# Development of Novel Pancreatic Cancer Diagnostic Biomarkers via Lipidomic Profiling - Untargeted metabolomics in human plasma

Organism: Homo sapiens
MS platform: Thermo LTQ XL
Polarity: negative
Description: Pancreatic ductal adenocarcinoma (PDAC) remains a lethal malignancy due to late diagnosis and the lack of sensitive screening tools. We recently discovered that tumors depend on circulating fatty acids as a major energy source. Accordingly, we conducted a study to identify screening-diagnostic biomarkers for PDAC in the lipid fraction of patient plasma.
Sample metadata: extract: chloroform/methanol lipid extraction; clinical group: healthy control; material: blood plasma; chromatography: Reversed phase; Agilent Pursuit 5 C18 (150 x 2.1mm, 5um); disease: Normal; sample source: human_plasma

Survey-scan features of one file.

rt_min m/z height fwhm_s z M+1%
10.68 129.0 2.2e4 19 - -
10.69 111.0 1.9e4 17 - -
10.70 127.0 1.3e4 14 - -
10.85 138.0 1.8e4 22 - -
10.85 105.0 1.5e4 4 - -
10.85 201.1 1.5e4 16 - -
10.92 159.1 1.8e4 25 - -
11.11 666.6 4.8e4 14 1 45
11.12 692.6 3.9e4 14 1 50
11.17 656.6 1.8e4 9 - -
11.46 306.9 2.6e4 31 - -
11.55 692.6 2.3e4 10 - -
11.68 845.7 2.5e4 13 - -
11.75 145.1 1.9e4 49 - -
11.75 138.0 1.9e4 21 - -
11.89 201.1 1.7e4 46 - -
11.98 187.1 2.3e4 53 - -
12.01 105.0 2.9e4 55 - -
12.02 103.0 8.5e4 54 - -
12.02 130.0 8.1e4 48 - -
12.10 316.9 1.0e5 53 - -
12.10 238.9 5.4e4 54 - -
12.10 306.9 3.5e4 53 - -
12.10 384.9 3.4e4 49 - -
12.10 170.9 2.7e4 61 - -
12.17 680.6 3.8e4 12 - -
12.62 229.2 1.4e4 8 - -
12.77 859.7 4.4e4 16 1 54
12.91 159.1 2.0e4 43 - -
13.00 187.1 2.7e4 59 - -
13.00 145.1 2.4e4 55 - -
13.00 157.0 2.3e4 149 - -
13.00 201.1 2.1e4 49 - -
13.00 138.0 1.9e4 30 - -
13.39 694.6 8.7e4 18 1 44
13.40 711.6 2.5e4 11 - -
13.45 684.6 5.2e4 18 1 43
13.79 201.1 1.7e4 16 - -
13.82 147.0 1.5e4 7 - -
13.94 145.1 2.0e4 25 - -
14.05 138.0 1.6e4 8 - -
14.27 147.0 2.0e4 21 - -
14.47 201.1 1.8e4 5 - -
14.48 147.0 2.1e4 16 - -
14.50 240.9 2.1e4 36 - -
14.98 159.1 2.2e4 20 - -
15.22 145.1 2.2e4 85 - -
15.45 159.1 2.1e4 25 - -
15.51 240.9 2.0e4 9 - -
15.54 187.1 2.7e4 204 - -
15.54 138.0 2.3e4 9 - -
15.98 147.0 2.4e4 47 - -
16.30 138.0 1.7e4 5 - -
17.09 139.0 2.6e4 12 - -
17.19 147.0 8.8e4 25 - -
17.21 119.9 4.9e4 25 - -
17.41 306.9 8.7e4 26 - -
17.42 238.9 1.3e5 30 - -
17.42 170.9 6.1e4 42 - -
17.45 384.9 1.2e5 13 - -
17.46 105.0 6.4e4 33 - -
17.47 249.0 5.3e5 14 - -
17.47 316.9 2.8e5 13 - -
17.51 362.9 9.0e4 9 - -
17.51 378.9 8.2e4 10 - -
17.53 295.0 1.3e5 13 - -
17.57 227.0 3.7e5 11 - -
17.58 159.0 6.2e5 8 1 13
17.58 288.9 1.9e5 5 - -
17.58 304.9 1.3e5 6 - -
17.58 148.9 9.3e4 7 - -
17.58 273.0 9.3e4 3 - -
17.58 216.9 7.7e4 8 - -
17.65 232.9 9.2e4 45 - -
17.65 191.9 7.6e4 23 - -
17.71 129.0 5.4e4 9 - -
18.00 169.0 6.2e4 6 - -
18.02 147.0 2.0e5 43 - -
18.07 344.0 1.5e5 41 - -
18.07 119.9 1.1e5 49 - -
18.17 91.0 4.2e5 3 - -
18.23 169.0 4.7e4 7 - -
18.33 91.0 3.6e5 5 - -
18.55 91.0 7.1e5 3 - -
18.68 91.0 6.4e5 4 - -
18.80 306.9 9.6e4 6 - -
18.80 169.0 7.7e4 19 - -
18.92 91.0 5.0e5 2 - -
18.98 232.9 4.8e4 5 - -
19.06 91.0 4.6e5 5 - -
19.14 232.9 6.1e4 9 - -
19.42 91.0 4.7e5 4 - -
19.42 378.9 6.2e4 11 - -
19.48 89.0 7.7e4 4 - -
19.61 306.9 5.4e4 8 - -
19.63 91.0 3.9e5 4 - -
19.68 157.0 5.7e4 9 - -
19.70 306.9 5.4e4 5 - -
19.96 91.0 5.5e5 4 - -
